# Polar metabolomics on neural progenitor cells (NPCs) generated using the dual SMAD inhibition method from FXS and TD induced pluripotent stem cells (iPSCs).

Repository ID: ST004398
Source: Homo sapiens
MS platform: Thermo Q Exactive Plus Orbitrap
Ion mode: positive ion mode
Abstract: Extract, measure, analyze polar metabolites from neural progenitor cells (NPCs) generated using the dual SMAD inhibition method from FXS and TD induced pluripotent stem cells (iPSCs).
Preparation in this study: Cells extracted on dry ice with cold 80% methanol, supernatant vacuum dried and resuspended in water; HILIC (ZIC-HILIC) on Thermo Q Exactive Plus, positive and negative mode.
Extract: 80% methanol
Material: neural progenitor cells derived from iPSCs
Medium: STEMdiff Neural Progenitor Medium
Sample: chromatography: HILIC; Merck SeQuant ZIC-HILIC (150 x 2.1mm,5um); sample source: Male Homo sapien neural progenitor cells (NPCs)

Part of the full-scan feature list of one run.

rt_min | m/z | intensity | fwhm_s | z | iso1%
16.18 | 246.170 | 4.8e4 | 117 | - | -
16.18 | 187.945 | 4.2e4 | 9 | - | -
16.18 | 197.128 | 3.5e4 | 9 | - | -
16.21 | 147.076 | 2.2e5 | 6 | - | -
16.21 | 132.077 | 1.9e5 | 9 | - | -
16.21 | 239.106 | 1.4e5 | 7 | - | -
16.21 | 127.123 | 4.4e4 | 9 | - | -
16.21 | 115.076 | 3.9e4 | 14 | - | -
16.23 | 279.093 | 1.2e5 | 9 | - | -
16.23 | 225.196 | 7.8e4 | 17 | - | -
16.23 | 297.242 | 5.5e4 | 22 | - | -
16.23 | 123.117 | 4.3e4 | 13 | - | -
16.23 | 448.290 | 3.8e4 | 36 | - | -
16.23 | 181.097 | 3.7e4 | 16 | - | -
16.23 | 173.128 | 3.5e4 | 9 | - | -
16.25 | 166.123 | 4.9e4 | 19 | - | -
16.25 | 199.097 | 4.7e4 | 13 | - | -
16.30 | 476.851 | 3.7e4 | 9 | - | -
16.33 | 250.201 | 4.3e4 | 16 | - | -
16.33 | 212.106 | 3.3e4 | 9 | - | -
16.35 | 102.013 | 4.4e4 | 10 | - | -
16.35 | 260.912 | 3.1e4 | 9 | - | -
16.37 | 169.086 | 4.9e4 | 6 | - | -
16.40 | 275.175 | 4.1e4 | 13 | - | -
16.40 | 161.082 | 3.8e4 | 19 | - | -
16.45 | 147.076 | 3.0e5 | 7 | - | -
